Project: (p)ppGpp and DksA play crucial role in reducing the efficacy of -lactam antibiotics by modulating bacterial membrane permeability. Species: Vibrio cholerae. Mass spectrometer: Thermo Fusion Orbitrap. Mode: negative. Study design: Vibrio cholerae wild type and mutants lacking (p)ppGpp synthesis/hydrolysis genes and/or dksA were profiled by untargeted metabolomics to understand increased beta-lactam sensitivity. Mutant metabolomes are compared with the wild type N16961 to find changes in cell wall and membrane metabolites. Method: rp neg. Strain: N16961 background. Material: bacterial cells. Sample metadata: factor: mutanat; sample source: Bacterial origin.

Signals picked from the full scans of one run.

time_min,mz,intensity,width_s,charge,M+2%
11.93,146.983,6.2e3,27,-,-
11.93,696.793,6.0e3,14,-,-
11.96,873.491,3.4e4,21,1,-
11.96,199.849,3.2e4,12,-,-
11.96,187.861,2.3e4,23,-,-
11.96,234.912,2.0e4,29,-,-
11.96,243.956,2.0e4,44,-,-
11.96,190.891,1.8e4,23,-,-
11.96,249.905,1.5e4,32,-,-
11.96,566.835,1.5e4,23,-,-
11.96,302.899,1.5e4,30,-,-
11.96,338.894,1.5e4,21,-,-
11.96,706.822,1.4e4,20,-,-
11.96,167.932,1.3e4,28,-,-
11.96,813.469,1.1e4,25,-,-
11.96,94.925,9.3e3,27,-,-
11.96,441.893,9.0e3,20,-,-
11.96,515.838,8.9e3,19,-,-
11.96,112.940,8.9e3,28,-,-
11.96,322.917,8.8e3,16,-,-
11.96,364.870,8.5e3,7,-,-
11.96,500.845,8.0e3,16,-,-
11.96,388.875,7.8e3,32,-,-
11.96,390.874,7.6e3,30,-,-
11.96,622.857,7.5e3,21,-,-
11.96,441.902,6.8e3,30,-,-
11.99,457.879,2.9e4,23,-,-
11.99,871.475,2.1e4,29,1,-
11.99,317.892,1.9e4,30,-,-
11.99,456.863,1.5e4,21,-,-
11.99,899.507,1.5e4,27,1,-
11.99,201.848,1.4e4,16,-,-
11.99,492.899,1.4e4,34,-,-
11.99,276.924,1.2e4,35,-,-
11.99,344.912,1.1e4,39,-,-
11.99,268.907,1.1e4,27,-,-
11.99,661.842,9.5e3,27,-,-
11.99,321.211,9.4e3,18,-,-
11.99,290.874,9.1e3,23,-,-
11.99,270.906,8.8e3,27,-,-
11.99,387.877,8.4e3,34,-,-
11.99,773.438,7.9e3,23,-,-
11.99,541.841,7.5e3,20,-,-
11.99,583.825,7.3e3,14,-,-
11.99,474.869,7.2e3,20,-,-
11.99,546.233,6.9e3,16,-,-
12.02,200.920,2.4e4,34,-,-
12.02,644.851,1.8e4,34,-,-
12.02,188.894,1.8e4,27,-,-
12.02,199.851,1.7e4,18,-,-
12.02,110.943,1.5e4,28,-,-
12.02,593.854,1.3e4,28,-,-
12.02,464.856,1.1e4,18,-,-
12.02,634.823,9.7e3,25,-,-
12.02,352.912,9.3e3,48,-,-
12.02,560.887,8.7e3,36,-,-
12.02,373.914,8.7e3,30,-,-
12.02,613.266,8.1e3,16,-,-
12.02,438.874,7.5e3,41,-,-
12.02,205.884,7.0e3,14,-,-
12.02,728.813,6.8e3,28,-,-
12.02,702.810,5.6e3,25,-,-
12.05,156.930,2.6e4,32,-,-
12.05,158.928,2.1e4,28,-,-
12.05,571.245,1.8e4,25,-,-
12.05,524.850,1.6e4,28,-,-
12.05,592.838,1.4e4,30,-,-
12.05,225.927,1.4e4,25,-,-
12.05,406.881,1.1e4,23,-,-
12.05,324.869,9.5e3,27,-,-
12.05,256.881,9.0e3,27,-,-
12.05,336.895,8.8e3,21,-,-
12.05,258.878,7.4e3,25,-,-
12.05,542.857,6.6e3,11,-,-
12.05,192.890,6.6e3,27,-,-
12.05,609.828,6.2e3,30,-,-
12.05,248.080,6.0e3,14,-,-
12.05,396.852,5.3e3,11,-,-
12.05,386.862,4.6e3,18,-,-
12.08,545.229,2.6e4,27,-,-
12.08,436.877,2.2e4,30,-,-
12.08,266.910,1.9e4,28,-,-
12.08,202.918,1.8e4,36,-,-
12.08,531.884,1.8e4,43,-,-
12.08,504.865,1.6e4,36,-,-
12.08,334.898,1.5e4,30,-,-
12.08,185.911,1.5e4,37,-,-
12.08,614.274,1.1e4,12,2,-
12.08,328.904,1.0e4,50,-,-
12.08,91.014,1.0e4,16,-,-
12.08,394.853,8.9e3,27,-,-
12.08,473.853,6.3e3,27,-,-
12.08,650.797,5.9e3,12,-,-
12.11,362.941,3.1e4,53,-,-
12.11,463.896,2.5e4,43,-,-
12.11,174.002,2.0e4,67,-,-
12.11,402.885,1.9e4,34,-,-
12.11,370.887,1.5e4,32,-,-
12.11,453.867,1.2e4,41,-,-
12.11,114.990,1.1e4,21,-,-
12.11,712.839,9.6e3,27,-,-
12.11,404.882,9.5e3,23,-,-
12.11,326.866,8.4e3,21,-,-
12.11,452.851,7.7e3,32,-,-
12.11,319.890,7.3e3,32,-,-
12.11,548.874,6.7e3,25,-,-
12.11,216.922,6.2e3,28,-,-
12.11,339.878,5.7e3,25,-,-
12.11,401.853,5.0e3,55,-,-
12.11,231.896,4.9e3,23,-,-
12.14,294.954,3.3e4,66,-,-
12.14,385.880,1.9e4,27,-,-
12.14,240.929,1.4e4,51,-,-
12.14,412.899,1.1e4,34,-,-
12.14,392.856,1.0e4,21,-,-
12.14,184.916,6.2e3,64,-,-
12.14,376.904,5.9e3,43,-,-
12.17,147.963,1.3e4,87,-,-
12.17,198.932,1.2e4,53,-,-
12.17,396.891,8.9e3,37,-,-
12.17,330.899,4.7e3,16,-,-
12.20,394.892,3.2e4,39,-,-
12.20,264.935,2.3e4,39,-,-
12.20,323.909,2.0e4,57,-,-
12.20,379.931,1.3e4,44,-,-
12.20,572.852,1.0e4,37,-,-
12.20,520.839,9.0e3,23,-,-
12.20,521.855,8.1e3,28,-,-
12.20,588.826,6.8e3,32,-,-
12.20,298.888,6.1e3,44,-,-
12.20,561.224,6.0e3,23,-,-
12.20,230.900,4.2e3,9,-,-
12.23,306.919,3.1e4,55,-,-
12.23,462.880,2.0e4,30,-,-
12.23,311.944,1.3e4,53,-,-
12.23,411.882,1.3e4,55,-,-
12.23,660.825,1.2e4,23,-,-
12.23,599.871,1.1e4,41,-,-
12.23,384.863,1.0e4,43,-,-
12.23,430.929,8.7e3,37,-,-
12.23,239.988,8.4e3,18,-,-
12.23,296.890,7.9e3,30,-,-
12.23,640.840,7.2e3,27,-,-
12.23,615.845,6.9e3,44,-,-
12.23,339.883,6.7e3,35,-,-
12.23,393.894,4.8e3,39,-,-
12.23,464.879,4.6e3,25,-,-
12.23,118.931,3.7e3,37,-,-
12.26,308.916,1.2e4,46,-,-
12.26,547.857,1.0e4,41,-,-
12.26,479.870,9.8e3,37,-,-
12.26,228.903,8.1e3,28,-,-
12.26,254.906,6.1e3,41,-,-
12.29,582.881,2.4e4,43,-,-
12.29,650.869,1.1e4,43,-,-
12.29,420.251,9.2e3,96,-,-
12.29,480.886,7.5e3,25,-,-
12.29,257.919,5.8e3,59,-,-
12.29,340.900,5.8e3,58,-,-
12.29,145.950,5.5e3,28,-,-
12.29,143.108,4.7e3,68,-,-
12.29,324.891,4.2e3,16,-,-
12.29,76.988,3.9e3,23,-,-
12.29,657.830,3.0e3,11,-,-
12.32,332.922,1.9e4,41,-,-
12.32,469.913,1.9e4,48,-,-
12.32,530.867,1.6e4,39,-,-
12.32,400.910,1.6e4,39,-,-
12.32,349.912,1.3e4,35,-,-
12.32,170.944,1.1e4,57,-,-
12.32,485.887,1.0e4,39,-,-
12.32,204.957,1.0e4,41,-,-
12.32,666.843,9.1e3,39,-,-
12.32,553.875,8.7e3,43,-,-
12.32,322.893,6.8e3,32,-,-
12.32,390.881,6.4e3,37,-,-
12.32,614.828,5.3e3,12,-,-
12.32,458.868,5.3e3,35,-,-
12.32,366.902,4.9e3,43,-,-
12.32,734.830,4.9e3,12,-,-
12.32,91.235,4.4e3,27,-,-
12.32,537.829,4.2e3,27,-,-
12.32,478.854,4.0e3,12,-,-
12.32,543.846,3.9e3,14,-,-
12.35,452.923,2.7e4,51,1,-
12.35,154.974,2.7e4,43,-,-
12.35,468.897,1.6e4,32,-,-
12.35,598.855,1.6e4,32,-,-
12.35,442.894,1.3e4,44,-,-
12.35,313.881,5.5e3,30,-,-
12.35,621.862,5.4e3,30,-,-
12.35,526.856,5.3e3,37,-,-
12.35,137.035,4.8e3,57,-,-
12.35,566.904,4.4e3,18,-,-
12.35,547.958,4.4e3,32,-,-
12.35,363.942,3.2e3,14,-,-
12.38,588.898,9.8e3,41,-,-
12.38,244.972,6.7e3,44,-,-
12.38,610.630,4.9e3,30,-,-
12.38,475.858,4.5e3,37,-,-
12.41,374.907,1.8e4,55,-,-
12.41,255.922,1.5e4,57,-,-
12.41,417.900,1.0e4,37,-,-
12.41,391.897,1.0e4,67,-,-
12.41,537.901,1.0e4,50,-,-
12.41,510.882,8.0e3,50,-,-
12.41,578.869,6.6e3,46,-,-
12.41,605.888,5.6e3,75,-,-
12.41,498.916,5.1e3,41,-,-
12.41,172.941,5.1e3,44,-,-
12.41,176.962,4.2e3,9,-,-
12.41,628.874,4.2e3,23,-,-
12.44,401.926,2.5e4,69,-,-
12.44,162.940,1.4e4,43,-,-
12.44,91.014,1.3e4,19,-,-
12.44,604.872,7.2e3,18,-,-
12.44,136.863,7.1e3,11,-,-
12.44,408.887,4.7e3,50,-,-
12.44,656.885,3.5e3,16,-,-
12.46,280.938,1.3e4,35,-,-
12.46,114.990,1.0e4,30,-,-
12.46,172.958,7.4e3,43,-,-
12.46,367.907,4.8e3,44,-,-
12.46,595.860,4.2e3,21,-,-
12.46,185.118,3.1e3,14,-,-
12.49,177.957,1.1e4,78,-,-
12.49,536.884,9.7e3,50,-,-
12.49,132.030,5.2e3,50,-,-
12.49,433.873,4.6e3,14,-,-
12.49,250.145,4.1e3,64,-,-
12.49,509.889,3.8e3,25,-,-
12.52,112.999,1.3e4,9,-,-
12.52,90.995,9.1e3,27,-,-
12.52,459.884,7.6e3,44,-,-
12.52,718.856,6.2e3,27,-,-
12.52,527.872,5.7e3,46,-,-
12.52,708.827,4.2e3,16,-,-
12.52,136.983,3.3e3,27,-,-
12.52,501.861,3.1e3,14,-,-
12.55,184.950,7.2e3,50,-,-
12.55,147.970,4.3e3,34,-,-
12.55,230.900,4.1e3,32,-,-
12.55,174.828,3.4e3,28,-,-
12.55,157.942,3.1e3,16,-,-
12.55,616.861,2.8e3,16,-,-
12.58,90.993,1.2e4,27,-,-
12.58,418.916,9.1e3,55,-,-
12.58,179.035,5.0e3,57,-,-
12.58,327.859,4.1e3,48,-,-
12.58,596.667,4.1e3,23,-,-
12.58,407.871,3.5e3,41,-,-
12.58,476.874,3.5e3,23,-,-
12.58,218.963,3.4e3,21,-,-
12.58,346.056,3.2e3,16,-,-
12.58,108.989,2.8e3,14,-,-
12.61,96.960,2.6e4,19,-,-
12.61,520.910,1.7e4,46,-,-
12.61,201.932,6.4e3,23,-,-
12.61,166.994,5.7e3,37,-,-
12.61,181.977,5.3e3,68,-,-
12.61,142.975,3.9e3,19,-,-
12.61,237.956,3.5e3,7,-,-
12.61,254.927,3.4e3,14,-,-
12.64,146.939,3.4e4,57,-,-
12.64,486.903,6.9e3,53,-,-
12.64,298.944,3.9e3,25,-,-
12.64,502.878,3.0e3,25,-,-
12.64,177.966,2.6e3,19,-,-
12.67,96.969,3.1e4,43,-,-
12.67,90.773,5.5e3,12,-,-
12.67,330.921,5.3e3,39,-,-
12.67,130.979,4.1e3,44,-,-
12.67,199.098,4.0e3,32,-,-
12.67,244.986,3.5e3,48,-,-
12.70,90.993,1.2e4,19,-,-
12.70,211.918,7.9e3,83,-,-
12.70,222.950,5.2e3,28,-,-
12.70,232.945,3.8e3,9,-,-
12.70,146.046,3.6e3,32,-,-
12.70,232.935,3.2e3,21,-,-
12.70,220.966,2.5e3,12,-,-
12.73,96.960,3.1e4,7,-,-
12.73,134.047,3.0e4,18,-,-
12.73,219.952,6.0e3,76,-,-
12.73,68.996,3.9e3,12,-,-
12.76,128.959,3.1e4,14,-,-
12.76,596.166,1.1e4,55,-,-
12.76,202.961,5.6e3,48,-,-
12.76,421.884,5.1e3,39,-,-
12.76,367.919,3.2e3,14,-,-
12.79,101.024,2.9e4,50,-,-
12.79,320.953,5.7e3,48,-,-
12.79,152.925,4.2e3,23,-,-
12.79,136.932,4.0e3,11,-,-
12.82,192.993,2.4e4,52,-,-
12.82,174.829,6.4e3,32,-,-
12.82,303.896,3.6e3,12,-,-
12.82,507.876,3.5e3,19,-,-
12.85,130.944,2.8e4,23,-,-
12.85,102.019,2.1e4,53,-,-
12.85,136.863,1.6e4,55,-,-
12.88,112.999,1.3e4,23,-,-
12.91,242.976,8.3e3,60,-,-
12.91,100.004,3.3e3,18,-,-
12.91,92.010,2.8e3,21,-,-
12.94,73.029,3.5e3,21,-,-
12.94,377.005,2.9e3,18,-,-
12.94,162.893,2.8e3,11,-,-
12.94,139.040,2.7e3,11,-,-
12.94,76.012,2.7e3,23,-,-
12.94,456.879,2.7e3,16,-,-
12.97,128.959,2.7e4,32,-,-
12.97,270.971,1.2e4,52,-,-
12.97,90.995,1.0e4,36,-,-
12.97,91.235,6.1e3,16,-,-
12.97,482.900,4.5e3,39,-,-
12.97,155.071,4.0e3,50,-,-
12.97,306.924,3.1e3,27,-,-
13.00,91.014,1.7e4,37,-,-
13.00,90.993,1.3e4,9,-,-
13.00,164.998,5.5e3,45,-,-
13.00,184.986,3.4e3,16,-,-
13.00,226.909,3.2e3,27,-,-
13.03,233.861,3.4e3,45,-,-
13.03,113.000,2.7e3,19,-,-
13.05,406.903,5.6e3,55,-,-
13.05,565.048,2.6e3,25,-,-
13.05,511.853,2.6e3,12,-,-
13.08,158.046,3.6e3,20,-,-
13.08,177.040,3.3e3,14,-,-
13.08,284.925,3.1e3,12,-,-
13.11,372.902,4.0e3,18,-,-
13.11,201.113,3.8e3,53,-,-
13.11,147.970,3.5e3,14,-,-
13.11,200.063,3.1e3,12,-,-
13.14,227.967,4.2e3,13,-,-
13.14,238.957,3.8e3,39,-,-
13.14,232.859,3.8e3,14,-,-
13.14,159.986,3.5e3,27,-,-
13.14,444.890,3.4e3,12,-,-
13.14,584.174,2.8e3,9,-,-
13.20,440.912,5.6e3,22,-,-
13.20,402.995,4.1e3,53,-,-
13.20,480.886,3.4e3,11,-,-
13.23,124.040,3.8e3,23,-,-
13.23,378.897,3.2e3,27,-,-
13.23,504.865,3.2e3,14,-,-
13.27,180.900,3.1e4,7,-,-
13.27,216.877,2.5e4,7,-,-
13.27,102.949,2.2e4,7,-,-
13.27,170.871,2.1e4,7,-,-
13.27,136.910,1.7e4,7,-,-
13.27,224.909,1.5e4,7,-,-
13.27,241.899,1.5e4,7,-,-
13.27,188.933,1.4e4,11,-,-
13.27,90.993,1.4e4,9,-,-
13.27,307.856,1.3e4,7,-,-
13.27,182.897,1.1e4,13,-,-
13.27,343.894,1.1e4,13,-,-
13.27,126.881,1.0e4,13,-,-
13.27,163.929,1.0e4,9,-,-
13.27,159.879,9.2e3,14,-,-
13.27,209.919,9.1e3,11,-,-
13.27,153.900,8.5e3,11,-,-
13.27,316.875,7.8e3,13,-,-
13.27,318.930,3.4e3,30,-,-
13.30,91.235,5.8e3,34,-,-
13.30,112.004,3.1e3,16,-,-
13.30,127.002,2.6e3,16,-,-
13.30,508.877,2.5e3,18,-,-
13.33,253.827,4.4e3,23,-,-
13.33,535.586,4.2e3,30,-,-
13.33,314.953,4.2e3,57,-,-
13.33,203.886,3.6e3,20,-,-
13.33,254.917,3.6e3,22,-,-
13.33,486.876,2.9e3,18,-,-
13.36,365.884,4.1e3,9,-,-
13.36,185.118,3.8e3,25,-,-
13.36,257.919,3.6e3,23,-,-
13.36,232.945,3.4e3,18,-,-
13.36,159.894,3.3e3,19,-,-
13.38,507.876,2.9e3,7,-,-
13.41,117.019,3.3e4,78,-,-
13.41,357.873,3.3e3,9,-,-
13.41,424.818,2.6e3,12,-,-
13.44,136.863,8.5e3,19,-,-
13.44,91.235,7.9e3,18,-,-
13.44,200.965,4.2e3,37,-,-
13.44,204.993,3.9e3,55,-,-
13.47,297.901,4.6e3,32,-,-
13.47,596.667,4.3e3,29,-,-
13.47,194.856,3.9e3,19,-,-
13.47,367.907,3.0e3,25,-,-
13.47,545.807,2.6e3,19,-,-
13.47,442.053,2.6e3,25,-,-
13.50,174.828,4.3e3,37,-,-
13.50,482.900,3.9e3,14,-,-
13.50,227.967,3.9e3,14,-,-
13.50,269.212,3.9e3,62,-,-
13.50,220.845,3.2e3,32,-,-
